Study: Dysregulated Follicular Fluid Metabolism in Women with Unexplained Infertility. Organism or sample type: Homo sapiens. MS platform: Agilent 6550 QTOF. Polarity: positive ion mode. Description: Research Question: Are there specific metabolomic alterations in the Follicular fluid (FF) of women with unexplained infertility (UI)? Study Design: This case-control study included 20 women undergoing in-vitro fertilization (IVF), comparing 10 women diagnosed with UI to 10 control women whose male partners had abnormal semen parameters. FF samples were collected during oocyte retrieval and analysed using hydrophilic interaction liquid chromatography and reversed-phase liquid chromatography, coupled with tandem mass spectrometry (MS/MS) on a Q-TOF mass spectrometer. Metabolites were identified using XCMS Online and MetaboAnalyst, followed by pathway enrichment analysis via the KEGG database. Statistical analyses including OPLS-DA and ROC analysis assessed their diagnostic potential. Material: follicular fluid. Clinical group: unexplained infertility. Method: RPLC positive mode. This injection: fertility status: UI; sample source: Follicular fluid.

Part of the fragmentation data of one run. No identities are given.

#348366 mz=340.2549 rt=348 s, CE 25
m/z | RelativeIntensity
:--- | :---
209.162 | 1000
114.089 | 857
322.245 | 770
340.252 | 706
113.105 | 371
227.173 | 268
226.186 | 209
228.154 | 109
101.058 | 106
149.135 | 99

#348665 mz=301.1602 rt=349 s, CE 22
m/z | RelativeIntensity
:--- | :---
107.084 | 1000
135.078 | 797
163.072 | 649
181.118 | 199
167.103 | 153
121.062 | 107
117.067 | 84
195.097 | 65
164.077 | 55
108.087 | 52

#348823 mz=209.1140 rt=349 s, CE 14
m/z | RelativeIntensity
:--- | :---
135.078 | 1000
163.073 | 193
107.083 | 160
119.083 | 146
117.068 | 146
209.114 | 102
145.062 | 86
115.051 | 62
137.092 | 58
118.075 | 55

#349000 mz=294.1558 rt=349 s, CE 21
m/z | RelativeIntensity
:--- | :---
170.094 | 1000
184.109 | 788
294.155 | 567
212.103 | 402
171.097 | 126
185.112 | 94
102.089 | 86
182.096 | 69
213.104 | 42
143.070 | 40

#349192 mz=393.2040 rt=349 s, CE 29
m/z | RelativeIntensity
:--- | :---
393.204 | 1000
177.084 | 171
207.094 | 45
178.089 | 30
209.078 | 28
205.118 | 27
320.076 | 27
304.082 | 24
223.129 | 19
253.141 | 18

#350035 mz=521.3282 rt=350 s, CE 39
m/z | RelativeIntensity
:--- | :---
102.089 | 1000
184.167 | 286
485.350 | 204
302.189 | 162
123.113 | 104
103.092 | 59
128.105 | 58
202.103 | 56
486.354 | 52
103.036 | 51

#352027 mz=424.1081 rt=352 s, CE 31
m/z | RelativeIntensity
:--- | :---
366.066 | 1000
335.049 | 306
304.085 | 209
320.080 | 199
293.068 | 194
367.070 | 174
307.086 | 161
302.067 | 97
318.061 | 92
122.057 | 91

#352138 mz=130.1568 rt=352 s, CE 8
m/z | RelativeIntensity
:--- | :---
130.157 | 1000
128.058 | 10
115.053 | 9

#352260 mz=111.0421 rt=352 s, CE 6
m/z | RelativeIntensity
:--- | :---
111.042 | 1000
111.080 | 109
110.057 | 37

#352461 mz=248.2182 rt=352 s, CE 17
m/z | RelativeIntensity
:--- | :---
106.084 | 1000
105.031 | 174
169.098 | 53
156.042 | 49
135.079 | 40
133.099 | 37
107.088 | 35
105.068 | 29
108.086 | 27
135.113 | 22

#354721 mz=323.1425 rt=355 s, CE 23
m/z | RelativeIntensity
:--- | :---
323.140 | 1000
105.032 | 670
147.039 | 100
157.096 | 84
139.072 | 80
107.046 | 78
175.037 | 75
203.059 | 69
159.110 | 66
106.034 | 64

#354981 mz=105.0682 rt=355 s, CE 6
m/z | RelativeIntensity
:--- | :---
105.068 | 1000
103.050 | 63

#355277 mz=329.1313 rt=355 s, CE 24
m/z | RelativeIntensity
:--- | :---
109.062 | 1000
329.130 | 681
107.084 | 323
135.079 | 218
105.032 | 197
123.114 | 182
108.087 | 172
133.098 | 147
181.081 | 112
121.063 | 102

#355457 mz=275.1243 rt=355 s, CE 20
m/z | RelativeIntensity
:--- | :---
105.032 | 1000
169.098 | 93
215.102 | 86
137.058 | 74
243.098 | 63
106.035 | 49
171.115 | 44
197.093 | 42
173.057 | 39
155.082 | 34

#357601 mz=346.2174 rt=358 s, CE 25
m/z | RelativeIntensity
:--- | :---
133.048 | 1000
102.088 | 976
107.084 | 639
140.080 | 611
201.084 | 601
224.134 | 566
194.103 | 537
219.111 | 436
137.093 | 434
181.120 | 414

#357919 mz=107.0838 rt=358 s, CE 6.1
m/z | RelativeIntensity
:--- | :---
107.084 | 1000
105.067 | 146

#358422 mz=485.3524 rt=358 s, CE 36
m/z | RelativeIntensity
:--- | :---
102.090 | 1000
184.166 | 206
123.114 | 165
128.103 | 71
385.263 | 68
182.114 | 54
103.092 | 53
202.102 | 52
138.125 | 45
324.211 | 45

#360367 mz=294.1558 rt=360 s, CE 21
m/z | RelativeIntensity
:--- | :---
170.093 | 1000
184.110 | 624
294.154 | 543
212.103 | 318
130.156 | 204
105.032 | 106
185.111 | 81
171.093 | 68
169.084 | 49
105.069 | 40

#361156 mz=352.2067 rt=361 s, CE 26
m/z | RelativeIntensity
:--- | :---
105.031 | 1000
243.099 | 386
138.052 | 274
108.042 | 266
101.056 | 250
187.107 | 213
197.092 | 209
155.083 | 193
125.092 | 191
185.089 | 190

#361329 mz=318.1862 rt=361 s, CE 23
m/z | RelativeIntensity
:--- | :---
107.084 | 1000
135.078 | 970
163.072 | 948
181.119 | 534
167.104 | 216
149.057 | 210
195.098 | 164
209.113 | 163
121.063 | 128
145.062 | 108

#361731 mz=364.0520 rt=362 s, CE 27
m/z | RelativeIntensity
:--- | :---
122.058 | 1000
152.068 | 766
293.069 | 242
336.021 | 216
318.064 | 191
335.049 | 121
216.013 | 117
364.050 | 113
334.040 | 78
307.083 | 72

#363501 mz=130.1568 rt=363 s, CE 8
m/z | RelativeIntensity
:--- | :---
130.156 | 1000
116.060 | 7

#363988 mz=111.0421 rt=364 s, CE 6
m/z | RelativeIntensity
:--- | :---
111.042 | 1000
111.078 | 36
110.062 | 25
111.011 | 11

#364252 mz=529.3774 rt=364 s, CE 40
m/z | RelativeIntensity
:--- | :---
102.089 | 1000
146.115 | 427
123.114 | 210
144.099 | 100
529.376 | 73
128.103 | 65
106.085 | 52
389.261 | 51
346.213 | 45
328.206 | 40

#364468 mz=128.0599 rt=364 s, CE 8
m/z | RelativeIntensity
:--- | :---
128.060 | 1000
102.044 | 97
103.050 | 12
115.050 | 6

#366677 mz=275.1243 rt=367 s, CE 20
m/z | RelativeIntensity
:--- | :---
105.032 | 1000
215.103 | 80
169.099 | 71
187.108 | 55
243.098 | 54
143.082 | 44
106.034 | 35
155.084 | 34
129.068 | 33
197.093 | 32

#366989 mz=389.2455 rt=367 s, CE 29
m/z | RelativeIntensity
:--- | :---
389.246 | 1000
105.068 | 190
109.063 | 92
106.071 | 59
221.111 | 17
253.140 | 17
295.204 | 17
177.130 | 16
161.094 | 16
125.093 | 15

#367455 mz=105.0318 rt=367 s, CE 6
m/z | RelativeIntensity
:--- | :---
105.032 | 1000
103.052 | 111

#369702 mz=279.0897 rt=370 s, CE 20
m/z | RelativeIntensity
:--- | :---
279.089 | 1000
201.042 | 803
202.045 | 64
123.114 | 26
173.047 | 26
159.076 | 24
187.107 | 18
122.995 | 17

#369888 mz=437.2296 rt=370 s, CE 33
m/z | RelativeIntensity
:--- | :---
437.230 | 1000
239.139 | 46
155.071 | 46
265.098 | 43
139.071 | 42
219.096 | 40
435.248 | 39
247.083 | 39
435.209 | 39
173.054 | 39

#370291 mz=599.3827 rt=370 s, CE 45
m/z | RelativeIntensity
:--- | :---
102.089 | 1000
123.115 | 262
202.103 | 139
216.119 | 122
159.062 | 81
145.046 | 47
128.105 | 47
115.038 | 37
103.085 | 25
100.037 | 22

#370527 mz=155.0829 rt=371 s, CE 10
m/z | RelativeIntensity
:--- | :---
155.083 | 1000
153.066 | 153
129.066 | 132
115.051 | 115
127.051 | 91
128.059 | 66
113.962 | 57
102.089 | 43
140.043 | 31
107.040 | 28

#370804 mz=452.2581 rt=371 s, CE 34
m/z | RelativeIntensity
:--- | :---
102.090 | 1000
158.032 | 895
199.103 | 889
274.137 | 836
123.077 | 808
450.227 | 784
191.067 | 765
147.077 | 708
151.108 | 697
253.114 | 672

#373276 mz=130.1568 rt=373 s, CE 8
m/z | RelativeIntensity
:--- | :---
130.156 | 1000
102.044 | 23
128.062 | 21
113.959 | 19
103.018 | 9
105.067 | 8

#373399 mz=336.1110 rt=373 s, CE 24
m/z | RelativeIntensity
:--- | :---
336.111 | 1000
303.077 | 236
320.080 | 149
274.074 | 122
198.055 | 119
321.083 | 96
269.112 | 69
304.083 | 59
138.051 | 57
292.084 | 56

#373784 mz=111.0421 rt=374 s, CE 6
m/z | RelativeIntensity
:--- | :---
111.042 | 1000
111.079 | 146
110.002 | 29
110.060 | 20
110.092 | 16
110.099 | 15

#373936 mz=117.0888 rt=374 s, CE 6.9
m/z | RelativeIntensity
:--- | :---
115.055 | 1000
103.053 | 420
104.060 | 399

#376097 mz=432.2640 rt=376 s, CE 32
m/z | RelativeIntensity
:--- | :---
119.083 | 1000
105.068 | 390
135.079 | 271
107.084 | 239
216.118 | 197
103.074 | 181
159.062 | 165
121.063 | 145
115.037 | 121
111.042 | 103

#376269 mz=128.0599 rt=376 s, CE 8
m/z | RelativeIntensity
:--- | :---
128.059 | 1000
102.045 | 42
103.049 | 23
126.131 | 13
113.035 | 13

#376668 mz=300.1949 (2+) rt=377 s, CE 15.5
m/z | RelativeIntensity
:--- | :---
102.090 | 1000
123.115 | 504
216.120 | 419
302.192 | 354
300.193 | 349
193.135 | 287
202.103 | 231
107.084 | 204
159.061 | 168
416.220 | 161

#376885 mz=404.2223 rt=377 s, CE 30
m/z | RelativeIntensity
:--- | :---
203.103 | 1000
119.047 | 359
175.109 | 354
235.129 | 283
263.123 | 271
204.106 | 145
267.153 | 143
105.068 | 131
231.097 | 112
147.113 | 112

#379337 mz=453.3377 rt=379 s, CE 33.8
m/z | RelativeIntensity
:--- | :---
114.089 | 1000
209.161 | 654
226.188 | 376
322.245 | 329
113.105 | 241
453.337 | 211
228.156 | 167
227.171 | 130
340.252 | 100
323.250 | 87

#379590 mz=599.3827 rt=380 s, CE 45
m/z | RelativeIntensity
:--- | :---
102.090 | 1000
123.114 | 297
298.195 | 167
216.118 | 160
202.104 | 152
184.166 | 123
159.064 | 112
128.104 | 111
166.157 | 58
385.266 | 56

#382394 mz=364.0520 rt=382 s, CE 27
m/z | RelativeIntensity
:--- | :---
122.058 | 1000
152.068 | 819
318.063 | 213
293.068 | 206
336.019 | 181
364.049 | 153
335.048 | 115
216.012 | 92
307.084 | 80
333.086 | 65

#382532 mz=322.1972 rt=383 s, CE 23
m/z | RelativeIntensity
:--- | :---
143.083 | 1000
213.123 | 246
185.128 | 197
199.108 | 191
144.086 | 80
155.081 | 61
245.150 | 60
129.066 | 53
157.098 | 51
181.097 | 44

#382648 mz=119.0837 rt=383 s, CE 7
m/z | RelativeIntensity
:--- | :---
119.083 | 1000
117.067 | 62
101.013 | 27
103.048 | 11
115.054 | 9

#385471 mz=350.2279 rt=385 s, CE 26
m/z | RelativeIntensity
:--- | :---
136.049 | 1000
124.109 | 665
105.032 | 440
110.092 | 332
143.082 | 260
123.114 | 246
202.106 | 241
115.035 | 228
157.096 | 210
108.076 | 181

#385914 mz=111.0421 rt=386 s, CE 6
m/z | RelativeIntensity
:--- | :---
111.042 | 1000
111.079 | 155
110.058 | 65
111.099 | 12
110.000 | 8

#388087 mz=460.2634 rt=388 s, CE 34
m/z | RelativeIntensity
:--- | :---
119.083 | 1000
135.077 | 472
107.083 | 123
120.087 | 105
111.041 | 45
136.081 | 41
133.080 | 33
172.128 | 29
130.060 | 22

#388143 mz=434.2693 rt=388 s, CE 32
m/z | RelativeIntensity
:--- | :---
119.083 | 1000
135.078 | 370
107.084 | 328
120.086 | 135
136.082 | 116
105.066 | 71
129.053 | 66
201.089 | 41
133.060 | 41
205.119 | 29

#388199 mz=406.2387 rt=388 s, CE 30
m/z | RelativeIntensity
:--- | :---
205.119 | 1000
177.125 | 488
265.140 | 300
203.105 | 194
237.144 | 135
206.122 | 121
204.106 | 87
175.107 | 86
233.113 | 75
191.102 | 71

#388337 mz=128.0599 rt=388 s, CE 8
m/z | RelativeIntensity
:--- | :---
128.059 | 1000
102.044 | 76
126.048 | 9

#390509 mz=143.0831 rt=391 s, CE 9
m/z | RelativeIntensity
:--- | :---
143.083 | 1000
128.059 | 892
141.067 | 162
129.064 | 70
115.052 | 63
127.052 | 60
102.043 | 47
103.051 | 44
126.044 | 23

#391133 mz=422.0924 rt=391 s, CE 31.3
m/z | RelativeIntensity
:--- | :---
318.064 | 1000
364.051 | 451
350.034 | 398
333.088 | 376
319.067 | 234
289.061 | 216
365.055 | 174
334.089 | 161
205.119 | 120
351.038 | 84

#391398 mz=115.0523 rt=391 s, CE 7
m/z | RelativeIntensity
:--- | :---
115.052 | 1000
115.091 | 15
114.086 | 13

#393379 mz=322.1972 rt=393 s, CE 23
m/z | RelativeIntensity
:--- | :---
143.083 | 1000
213.124 | 177
199.108 | 175
185.129 | 157
157.098 | 117
171.113 | 87
155.082 | 85
129.068 | 76
245.149 | 68
144.086 | 65

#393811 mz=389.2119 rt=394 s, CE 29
m/z | RelativeIntensity
:--- | :---
205.118 | 1000
175.012 | 937
109.062 | 741
177.125 | 586
105.068 | 584
163.110 | 542
331.222 | 491
121.098 | 279
131.083 | 254
176.014 | 210

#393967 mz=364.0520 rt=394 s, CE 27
m/z | RelativeIntensity
:--- | :---
122.058 | 1000
152.068 | 736
364.050 | 322
293.068 | 252
336.020 | 223
318.064 | 200
331.071 | 177
229.020 | 126
307.084 | 116
216.013 | 112

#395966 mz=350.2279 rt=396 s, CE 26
m/z | RelativeIntensity
:--- | :---
136.048 | 1000
124.112 | 729
105.031 | 565
333.192 | 363
289.065 | 320
238.100 | 281
123.113 | 279
141.072 | 265
171.111 | 257
202.103 | 247

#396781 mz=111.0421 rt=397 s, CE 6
m/z | RelativeIntensity
:--- | :---
111.042 | 1000
103.053 | 23
